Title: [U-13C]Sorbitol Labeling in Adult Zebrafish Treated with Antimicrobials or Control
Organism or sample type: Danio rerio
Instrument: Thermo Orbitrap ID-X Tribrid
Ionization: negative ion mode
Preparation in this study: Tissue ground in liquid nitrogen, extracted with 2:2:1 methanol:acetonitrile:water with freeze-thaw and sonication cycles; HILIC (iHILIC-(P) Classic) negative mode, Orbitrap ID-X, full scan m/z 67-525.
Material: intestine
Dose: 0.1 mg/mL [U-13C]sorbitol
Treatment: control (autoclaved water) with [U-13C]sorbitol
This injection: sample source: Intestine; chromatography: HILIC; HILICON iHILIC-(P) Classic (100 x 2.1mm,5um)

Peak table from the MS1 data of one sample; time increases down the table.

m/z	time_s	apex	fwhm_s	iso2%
195.812	446	5.0e3	12	-
217.025	446	4.9e3	7	-
87.009	446	4.5e3	5	-
226.997	446	6.0e4	8	19
149.046	447	8.8e4	4	-
136.892	447	3.0e4	12	-
197.808	447	1.2e4	10	-
195.811	447	8.8e3	13	-
199.805	447	6.8e3	10	-
174.012	448	8.4e3	8	-
142.998	448	6.1e3	7	-
96.970	449	8.0e4	15	-
123.902	450	1.1e5	16	-
147.031	450	4.5e3	13	-
286.188	450	4.2e3	13	-
195.088	450	4.0e3	10	-
186.088	451	5.7e3	8	-
141.020	451	5.4e3	24	-
130.957	451	5.4e3	13	-
406.064	451	4.4e3	10	-
92.928	451	5.1e4	19	-
116.973	451	6.4e3	4	-
116.004	451	4.8e3	10	-
94.925	452	2.6e4	15	-
215.027	452	1.8e4	12	-
102.057	452	4.0e3	6	-
217.024	452	6.1e3	14	-
187.063	453	4.4e3	10	-
125.900	454	3.7e4	4	-
187.061	454	9.5e3	14	-
215.038	455	2.5e4	9	-
237.088	455	1.0e4	11	-
217.035	455	9.9e3	13	-
173.093	455	8.0e3	9	-
237.090	455	7.8e3	9	-
96.970	455	7.0e4	5	-
217.024	455	7.5e3	5	-
116.072	455	5.8e3	7	-
179.051	455	5.2e3	5	-
162.984	455	4.4e3	10	-
157.125	455	4.1e3	13	-
98.967	456	5.9e3	5	-
217.036	457	1.1e4	17	-
215.019	457	5.5e3	4	-
215.050	457	4.0e3	4	-
375.090	457	6.3e3	14	-
245.114	457	4.8e3	15	-
338.110	458	1.5e5	11	-
135.030	458	9.6e4	11	1
167.013	458	2.3e4	12	-
71.014	458	9.2e4	6	-
310.097	458	1.7e4	16	-
240.080	458	1.3e4	11	-
162.839	458	8.9e3	26	-
219.034	458	5.7e3	20	-
374.087	459	8.3e4	13	-
98.967	459	1.4e4	29	-
163.025	459	6.0e3	13	-
162.049	459	5.9e3	11	-
125.024	459	4.4e3	14	-
376.083	460	2.1e4	15	-
149.046	460	1.6e4	5	-
85.029	460	7.5e3	16	-
71.014	460	8.5e4	2	-
215.038	460	3.0e4	6	-
125.900	460	2.0e4	6	-
174.958	460	7.7e3	5	-
131.035	461	7.5e4	7	-
215.036	461	2.1e4	7	-
71.014	462	8.3e4	5	-
87.009	462	2.4e4	12	-
199.805	462	6.8e3	12	-
116.072	462	4.1e3	6	-
217.005	463	1.3e4	13	-
195.811	463	1.1e4	13	-
160.842	463	7.7e3	27	-
116.972	463	6.2e3	23	-
135.895	463	5.9e3	17	-
68.996	463	5.8e3	2	-
88.041	463	4.2e3	6	-
171.832	463	4.1e3	13	-
197.808	464	1.4e4	13	-
217.037	464	8.8e3	5	-
258.184	464	5.8e3	11	-
195.812	464	4.9e3	4	-
132.030	464	4.5e3	8	-
179.063	464	4.2e3	13	-
167.836	464	7.3e3	13	-
116.973	464	4.9e3	5	-
80.965	465	1.1e4	5	-
114.937	465	9.1e3	5	-
169.835	465	7.0e3	14	-
132.868	466	2.0e4	12	-
120.038	466	1.0e4	10	-
258.182	466	8.4e3	16	-
169.834	466	7.6e3	13	53
110.976	466	6.0e3	6	-
145.014	466	5.3e3	27	-
213.019	466	5.0e3	4	-
205.083	467	2.0e4	7	-
228.995	467	6.4e3	13	-
179.062	467	6.0e3	17	-
88.040	467	4.4e4	2	-
134.866	467	1.2e4	13	-
213.017	467	6.7e3	9	-
191.019	467	5.4e3	14	-
129.019	467	5.2e3	11	-
217.003	468	3.5e4	8	-
119.947	468	1.1e4	5	-
83.025	468	9.6e3	11	-
202.079	468	5.8e3	10	-
242.052	469	7.7e4	7	1
130.087	469	3.1e4	10	-
194.032	469	1.4e4	7	-
254.015	469	6.2e3	7	-
246.109	469	6.1e3	8	-
201.025	469	5.9e3	11	-
136.863	469	5.0e3	7	-
270.103	469	4.6e3	9	-
119.947	469	4.5e3	5	-
182.989	469	7.3e4	11	-
146.966	469	1.6e4	5	-
270.101	469	5.8e3	11	-
194.033	469	5.5e3	9	-
89.026	469	4.8e3	7	-
129.056	469	4.3e3	13	-
125.900	470	4.5e4	11	-
73.030	470	2.5e4	8	-
156.991	470	1.3e4	10	-
168.078	470	3.0e4	6	-
103.040	470	2.4e4	8	-
136.863	470	4.3e3	4	-
68.996	471	2.0e4	4	-
94.981	471	1.7e4	7	-
128.035	471	6.7e3	19	-
166.039	472	1.3e4	9	-
297.108	472	1.1e4	7	25
168.079	472	8.7e3	5	-
143.036	472	4.2e3	12	-
310.126	473	8.3e3	7	-
89.025	473	1.4e5	7	-
217.005	473	9.9e3	7	-
166.040	473	6.7e3	6	-
168.036	473	4.4e3	10	-
130.065	475	2.7e4	10	15
179.058	475	1.2e4	3	-
212.067	475	9.5e3	7	-
94.981	475	5.0e3	4	-
131.059	476	1.1e4	8	-
103.041	476	9.2e3	3	-
112.052	476	4.2e4	9	-
283.114	476	9.1e3	12	-
89.044	477	1.4e5	8	-
261.133	477	8.6e4	6	1
392.202	477	1.7e4	7	-
87.009	477	5.8e3	10	-
243.099	477	5.2e3	8	-
212.065	478	1.4e4	12	-
117.019	479	1.5e4	18	-
165.041	481	3.6e4	7	-
83.025	481	6.4e3	7	-
89.025	482	1.2e5	3	-
147.031	482	4.9e3	17	-
259.130	482	4.7e3	11	-
125.900	483	3.6e4	10	-
170.043	484	6.6e3	8	-
135.032	484	2.6e4	3	-
135.033	484	2.3e4	5	-
119.037	484	1.4e4	9	-
141.020	484	1.2e4	10	-
112.988	484	1.1e4	4	-
89.025	484	6.2e3	4	-
89.026	484	4.4e3	7	-
155.004	484	4.1e3	4	-
387.165	485	1.2e4	7	-
114.937	485	8.1e3	8	-
345.143	485	6.9e3	6	-
75.009	486	1.7e4	9	-
174.958	486	7.8e3	14	-
204.061	486	4.4e3	4	-
89.025	487	1.2e5	6	-
300.122	487	5.0e3	8	-
125.900	487	3.4e4	2	-
145.062	487	6.6e3	13	-
99.009	487	4.4e3	5	-
164.038	487	4.0e3	11	-
74.025	488	1.3e5	4	-
242.081	488	1.5e5	8	-
135.033	488	1.6e4	7	-
292.072	488	8.5e3	11	41
375.154	490	2.1e4	6	-
135.033	490	8.6e3	8	-
135.034	490	6.0e3	4	51
112.052	490	4.5e3	7	-
319.091	490	6.0e3	11	-
74.025	491	1.3e5	7	-
203.051	491	5.7e3	7	-
200.054	492	6.5e3	10	-
89.025	493	1.2e5	9	-
123.902	493	1.1e5	4	-
